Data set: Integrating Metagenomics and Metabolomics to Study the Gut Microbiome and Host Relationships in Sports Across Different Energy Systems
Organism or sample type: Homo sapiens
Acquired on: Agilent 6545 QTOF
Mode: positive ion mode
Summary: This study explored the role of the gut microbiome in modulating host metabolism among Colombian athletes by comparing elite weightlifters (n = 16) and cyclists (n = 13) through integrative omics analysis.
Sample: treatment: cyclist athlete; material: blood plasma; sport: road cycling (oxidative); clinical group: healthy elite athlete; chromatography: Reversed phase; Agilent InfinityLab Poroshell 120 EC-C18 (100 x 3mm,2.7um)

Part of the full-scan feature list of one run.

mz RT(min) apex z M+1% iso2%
325.144 12.18 1.8e3 - - -
115.964 12.18 1.2e3 - - -
445.295 12.20 6.9e3 1 44 -
105.034 12.20 6.0e3 - - -
421.233 12.20 5.9e3 - - -
299.163 12.20 5.6e3 - - -
163.076 12.20 4.7e3 - - -
365.136 12.20 3.2e3 - - -
271.206 12.20 2.1e3 - - -
398.364 12.20 2.0e3 - - -
199.073 12.20 1.3e3 - - -
796.624 12.20 1.1e3 - - -
548.371 12.21 5.9e3 1 42 -
809.621 12.21 1.3e3 - - -
87.924 12.21 1.2e3 - - -
416.373 12.25 2.1e3 - - -
132.102 12.25 1.4e3 - - -
99.925 12.25 1.2e3 - - -
292.227 12.25 1.1e3 - - -
532.338 12.26 2.6e3 - - -
594.354 12.26 1.6e3 - - -
225.185 12.26 1.5e3 - - -
539.245 12.26 1.3e3 - - -
452.373 12.30 4.1e3 - - -
434.363 12.30 1.3e3 - - -
102.947 12.30 1.2e3 - - -
358.369 12.31 4.0e3 1 24 -
414.359 12.31 2.8e3 - - -
458.348 12.31 1.8e3 - - -
219.175 12.31 1.7e3 - - -
165.055 12.31 1.4e3 - - -
385.379 12.33 2.0e3 - - -
309.327 12.35 6.9e3 1 26 -
468.310 12.35 3.7e3 - - -
566.401 12.35 1.9e3 - - -
395.277 12.35 1.9e3 - - -
355.284 12.35 1.1e3 - - -
369.385 12.36 3.8e3 1 38 -
440.410 12.36 2.6e3 - - -
324.326 12.36 1.5e3 - - -
89.939 12.36 1.5e3 - - -
111.044 12.38 5.4e3 - - -
281.173 12.38 5.3e3 - - -
464.314 12.38 4.3e3 - - -
83.049 12.38 3.8e3 - - -
544.388 12.38 3.3e3 2 45 -
185.117 12.38 1.7e3 - - -
186.221 12.38 1.3e3 - - -
107.086 12.38 1.2e3 - - -
129.055 12.39 2.3e3 - - -
395.241 12.39 1.6e3 - - -
55.054 12.39 1.6e3 - - -
522.876 12.41 2.2e3 - - -
787.660 12.41 1.8e3 - - -
880.474 12.41 1.6e3 - - -
84.937 12.41 1.5e3 - - -
104.107 12.43 6.9e3 - - -
530.359 12.43 3.6e3 1 38 -
532.377 12.43 1.9e3 - - -
632.263 12.43 1.8e3 - - -
513.862 12.43 1.6e3 - - -
235.206 12.43 1.2e3 - - -
86.941 12.43 1.1e3 - - -
223.064 12.44 7.0e3 - - -
500.361 12.44 4.8e3 2 51 -
491.847 12.44 1.9e3 2 86 -
648.308 12.44 1.3e3 - - -
599.243 12.44 1.2e3 - - -
570.356 12.46 3.8e3 1 25 -
259.112 12.46 2.8e3 - - -
225.043 12.46 2.5e3 - - -
140.068 12.46 1.6e3 - - -
598.387 12.46 1.6e3 1 55 -
270.316 12.48 6.9e3 1 26 -
506.362 12.48 5.3e3 1 32 -
469.835 12.48 4.5e3 2 43 -
478.348 12.48 4.4e3 2 59 -
447.311 12.48 3.2e3 - - -
938.662 12.48 1.1e3 - - -
447.823 12.51 3.9e3 2 65 -
456.336 12.51 3.9e3 2 48 -
271.264 12.51 2.0e3 - - -
894.634 12.51 1.9e3 - - -
371.163 12.51 1.1e3 - - -
850.610 12.53 4.8e3 1 38 -
273.185 12.53 4.0e3 - - -
425.809 12.53 3.1e3 2 62 -
434.323 12.53 1.8e3 - - -
652.412 12.53 1.2e3 - - -
355.070 12.54 5.2e3 1 28 -
297.082 12.54 3.5e3 - - -
421.224 12.54 2.9e3 - - -
207.032 12.54 2.8e3 - - -
133.086 12.54 2.8e3 - - -
459.180 12.54 2.6e3 - - -
608.385 12.54 1.2e3 - - -
225.043 12.56 5.5e3 - - -
281.051 12.56 4.7e3 - - -
371.102 12.56 4.6e3 - - -
411.094 12.56 3.3e3 - - -
324.363 12.56 3.3e3 1 29 -
341.268 12.56 2.9e3 - - -
443.206 12.56 2.6e3 - - -
282.054 12.56 2.3e3 - - -
279.232 12.56 2.3e3 - - -
465.173 12.56 1.6e3 - - -
403.796 12.56 1.5e3 - - -
319.285 12.58 3.6e3 - - -
141.114 12.59 1.6e3 - - -
239.201 12.59 1.2e3 - - -
118.098 12.61 1.3e3 - - -
259.155 12.63 7.5e3 1 19 -
139.003 12.63 6.9e3 - - -
836.615 12.63 5.3e3 1 39 -
360.363 12.63 5.1e3 1 31 -
757.622 12.63 4.6e3 - - -
590.383 12.63 4.5e3 1 45 -
302.019 12.63 3.5e3 - - -
780.589 12.63 3.1e3 1 56 -
399.179 12.63 2.9e3 - - -
719.570 12.63 2.8e3 - - -
756.585 12.63 2.6e3 - - -
524.370 12.63 2.5e3 - - -
68.998 12.63 2.5e3 - - -
687.546 12.63 2.3e3 - - -
150.050 12.63 2.2e3 - - -
157.013 12.63 1.6e3 - - -
720.590 12.63 1.6e3 - - -
74.938 12.63 1.3e3 - - -
163.112 12.63 1.2e3 - - -
820.584 12.63 1.2e3 - - -
594.376 12.63 1.1e3 - - -
796.620 12.64 7.7e3 1 53 20
494.362 12.64 7.5e3 1 33 -
306.092 12.64 6.6e3 1 20 -
508.377 12.64 6.4e3 1 29 -
729.592 12.64 6.3e3 1 59 -
792.591 12.64 6.1e3 1 54 -
689.560 12.64 5.9e3 1 35 -
191.143 12.64 5.9e3 - - -
809.646 12.64 5.3e3 1 79 -
706.539 12.64 4.6e3 1 43 -
772.616 12.64 4.5e3 1 46 -
746.570 12.64 4.3e3 1 56 -
705.591 12.64 4.0e3 1 53 -
718.575 12.64 4.0e3 1 59 -
731.606 12.64 3.9e3 - - -
291.069 12.64 3.6e3 - - -
790.575 12.64 3.6e3 - - -
496.375 12.64 3.4e3 - - -
796.583 12.64 3.4e3 1 39 -
732.604 12.64 3.3e3 - - -
770.568 12.64 3.2e3 - - -
715.576 12.64 3.1e3 1 49 -
701.559 12.64 2.9e3 1 53 -
838.630 12.64 2.6e3 1 41 -
717.589 12.64 2.1e3 - - -
675.545 12.64 2.0e3 - - -
165.091 12.64 1.9e3 - - -
799.669 12.64 1.8e3 - - -
818.606 12.64 1.7e3 1 51 -
133.101 12.64 1.2e3 - - -
754.542 12.64 1.2e3 1 50 -
133.065 12.64 1.2e3 - - -
807.633 12.64 1.2e3 - - -
161.097 12.66 3.2e3 - - -
355.285 12.66 3.1e3 - - -
768.553 12.66 2.8e3 - - -
88.932 12.66 2.6e3 - - -
62.929 12.66 1.4e3 - - -
395.278 12.68 3.3e3 - - -
281.248 12.68 1.5e3 - - -
568.389 12.68 1.5e3 - - -
416.369 12.68 1.4e3 - - -
858.495 12.68 1.2e3 - - -
372.348 12.68 1.2e3 - - -
288.254 12.68 1.2e3 - - -
149.046 12.69 3.8e3 - - -
301.218 12.69 3.4e3 - - -
568.428 12.69 3.3e3 - - -
149.059 12.69 2.9e3 - - -
540.426 12.69 2.6e3 - - -
209.154 12.69 2.1e3 - - -
546.374 12.69 2.0e3 2 61 -
613.454 12.71 1.5e3 - - -
122.055 12.72 1.5e3 - - -
67.999 12.72 1.2e3 - - -
524.365 12.74 4.1e3 2 44 -
536.372 12.74 3.9e3 1 34 -
569.428 12.74 2.7e3 - - -
502.349 12.76 4.7e3 2 55 -
525.400 12.76 2.8e3 - - -
493.835 12.76 1.3e3 2 76 -
614.450 12.76 1.2e3 - - -
515.849 12.76 1.2e3 - - -
481.374 12.79 5.0e3 - - -
385.293 12.79 5.0e3 1 26 -
363.312 12.79 4.3e3 - - -
480.337 12.79 4.3e3 2 51 -
487.232 12.79 3.5e3 - - -
503.205 12.79 3.3e3 - - -
380.338 12.79 2.1e3 - - -
195.122 12.79 1.9e3 - - -
401.266 12.79 1.3e3 - - -
128.950 12.79 1.3e3 - - -
585.374 12.79 1.2e3 - - -
311.295 12.81 5.3e3 - - -
465.250 12.81 3.9e3 - - -
471.822 12.81 3.2e3 2 51 -
135.080 12.81 2.1e3 - - -
942.637 12.81 2.1e3 1 45 -
247.206 12.81 1.9e3 - - -
103.955 12.81 1.2e3 - - -
76.943 12.81 1.2e3 - - -
437.347 12.82 5.5e3 1 25 -
395.277 12.82 4.3e3 - - -
355.284 12.82 3.1e3 - - -
458.323 12.82 2.5e3 - - -
458.824 12.82 2.4e3 - - -
151.096 12.82 2.0e3 - - -
283.224 12.82 1.7e3 - - -
107.086 12.82 1.6e3 - - -
534.393 12.82 1.5e3 - - -
482.325 12.84 7.9e3 1 27 -
341.306 12.84 6.0e3 - - -
898.610 12.84 4.5e3 1 51 -
305.269 12.84 3.7e3 - - -
449.808 12.84 3.1e3 2 48 -
496.378 12.84 1.8e3 - - -
227.201 12.84 1.3e3 - - -
133.101 12.84 1.3e3 - - -
117.935 12.84 1.2e3 - - -
772.474 12.86 1.3e3 - - -
860.502 12.86 1.3e3 - - -
427.795 12.87 2.1e3 - - -
882.492 12.87 1.6e3 - - -
79.939 12.87 1.3e3 - - -
228.233 12.89 2.1e3 - - -
494.361 12.89 1.3e3 - - -
551.395 12.91 1.5e3 - - -
361.389 12.91 1.3e3 - - -
724.528 12.91 1.2e3 - - -
646.279 12.92 7.3e3 1 37 -
104.107 12.92 5.1e3 - - -
506.361 12.92 4.5e3 - - -
626.298 12.92 4.2e3 1 43 -
487.281 12.92 2.0e3 - - -
607.292 12.92 2.0e3 - - -
592.348 12.92 1.9e3 - - -
240.100 12.92 1.9e3 - - -
268.301 12.92 1.2e3 - - -
536.165 12.92 1.2e3 - - -
623.290 12.94 4.8e3 1 43 -
606.286 12.94 2.4e3 - - -
259.169 12.94 2.4e3 - - -
869.376 12.94 1.8e3 - - -
616.269 12.94 1.7e3 - - -
613.262 12.94 1.6e3 - - -
96.938 12.94 1.3e3 - - -
479.334 12.94 1.1e3 - - -
429.319 12.96 6.9e3 1 28 -
424.364 12.96 4.4e3 - - -
407.338 12.96 3.1e3 - - -
547.233 12.96 1.9e3 - - -
798.540 12.96 1.8e3 - - -
112.100 12.96 1.5e3 - - -
818.605 12.96 1.3e3 - - -
437.194 12.96 1.2e3 - - -
865.526 12.96 1.2e3 - - -
445.293 12.96 1.1e3 - - -
531.258 12.97 3.1e3 1 50 -
167.994 12.97 2.5e3 - - -
395.241 12.97 2.2e3 - - -
705.478 12.97 1.1e3 - - -
135.117 12.99 1.5e3 - - -
339.272 12.99 1.1e3 - - -
881.484 13.02 2.0e3 - - -
661.452 13.02 1.7e3 1 41 -
222.112 13.02 1.5e3 - - -
95.086 13.02 1.4e3 - - -
769.556 13.02 1.2e3 - - -
74.938 13.02 1.1e3 - - -
312.363 13.04 7.5e3 1 31 -
232.170 13.04 3.1e3 - - -
163.112 13.04 2.8e3 - - -
311.165 13.04 1.6e3 - - -
346.009 13.05 1.7e3 - - -
796.582 13.05 1.5e3 - - -
230.249 13.05 1.3e3 - - -
617.427 13.07 2.8e3 1 46 -
451.364 13.07 1.6e3 - - -
468.390 13.09 6.1e3 - - -
575.284 13.09 5.3e3 1 33 -
473.345 13.09 4.3e3 1 28 -
591.258 13.09 2.0e3 - - -
860.497 13.09 1.7e3 - - -
628.376 13.09 1.1e3 - - -
381.206 13.10 1.8e3 - - -
132.102 13.10 1.2e3 - - -
920.456 13.10 1.2e3 - - -
573.401 13.12 3.7e3 1 36 -
880.478 13.12 2.8e3 - - -
191.143 13.12 2.4e3 - - -
538.243 13.12 2.1e3 - - -
249.186 13.12 1.6e3 - - -
908.506 13.12 1.5e3 - - -
883.497 13.12 1.3e3 - - -
251.128 13.12 1.2e3 - - -
505.350 13.12 1.1e3 - - -
504.307 13.14 6.1e3 - - -
279.232 13.14 4.1e3 - - -
529.376 13.14 3.6e3 1 42 -
464.315 13.14 3.1e3 - - -
291.233 13.14 2.6e3 - - -
548.405 13.14 2.4e3 - - -
287.201 13.14 2.2e3 - - -
406.330 13.14 1.8e3 - - -
221.190 13.14 1.7e3 - - -
319.224 13.14 1.5e3 - - -
504.342 13.14 1.4e3 - - -
310.312 13.14 1.4e3 - - -
185.081 13.14 1.4e3 - - -
447.347 13.14 1.4e3 - - -
820.619 13.14 1.2e3 - - -
687.546 13.14 1.1e3 - - -
360.291 13.15 7.7e3 1 25 -
304.228 13.15 4.0e3 - - -
904.478 13.15 3.3e3 1 64 -
906.490 13.15 2.0e3 1 63 -
884.501 13.15 1.9e3 - - -
123.117 13.15 1.6e3 - - -
619.493 13.15 1.5e3 - - -
99.949 13.15 1.3e3 - - -
512.416 13.17 7.2e3 1 27 -
441.321 13.17 4.5e3 1 35 -
485.350 13.17 3.5e3 1 46 -
271.154 13.17 1.9e3 - - -
754.538 13.17 1.5e3 - - -
79.938 13.17 1.5e3 - - -
165.091 13.17 1.4e3 - - -
315.180 13.17 1.4e3 - - -
397.296 13.19 2.9e3 - - -
414.322 13.19 2.6e3 - - -
185.117 13.19 1.8e3 - - -
228.269 13.19 1.4e3 - - -
718.573 13.19 1.2e3 - - -
944.629 13.20 1.6e3 - - -
925.292 13.20 1.3e3 - - -
726.223 13.20 1.3e3 - - -
1085.693 13.22 7.7e3 - - -
1075.197 13.22 7.5e3 2 104 -
798.035 13.22 7.3e3 2 75 -
487.280 13.22 7.0e3 1 28 -
550.830 13.22 6.2e3 2 74 -
812.512 13.22 6.1e3 2 100 -
580.292 13.22 6.1e3 1 47 45
797.037 13.22 5.2e3 2 87 -
258.111 13.22 4.7e3 - - -
606.287 13.22 3.8e3 1 53 -
619.295 13.22 3.7e3 1 63 -
808.536 13.22 3.4e3 2 76 -
543.345 13.22 3.3e3 - - -
592.347 13.22 2.9e3 1 49 -
1091.700 13.22 2.9e3 1 81 -
608.324 13.22 2.6e3 - - -
1087.695 13.22 2.4e3 - - -
825.003 13.22 2.2e3 - - -
891.354 13.22 2.1e3 - - -
843.489 13.22 1.9e3 - - -
616.268 13.22 1.8e3 - - -
670.432 13.22 1.5e3 - - -
816.515 13.22 1.5e3 - - -
811.368 13.22 1.4e3 - - -
95.085 13.22 1.4e3 - - -
728.221 13.22 1.1e3 - - -
125.000 13.24 7.5e3 - - -
869.375 13.24 5.5e3 1 56 -
550.386 13.24 4.6e3 1 33 -
1070.218 13.24 4.1e3 - - -
535.356 13.24 4.0e3 2 62 -
641.452 13.24 4.0e3 - - -
566.340 13.24 3.8e3 1 31 -
314.030 13.24 3.3e3 - - -
826.003 13.24 2.5e3 - - -
316.026 13.24 2.3e3 - - -
927.142 13.24 1.6e3 2 68 -
614.339 13.24 1.4e3 - - -
842.495 13.24 1.4e3 - - -
941.612 13.24 1.4e3 2 96 -
528.408 13.24 1.3e3 - - -
683.437 13.24 1.2e3 - - -
680.215 13.24 1.2e3 - - -
851.362 13.24 1.2e3 - - -
561.818 13.24 1.2e3 - - -
556.443 13.25 5.4e3 1 36 -
681.431 13.25 2.1e3 2 135 -
669.430 13.25 1.2e3 2 88 -
926.137 13.25 1.2e3 - - -
618.265 13.25 1.1e3 - - -
824.556 13.27 1.8e3 - - -
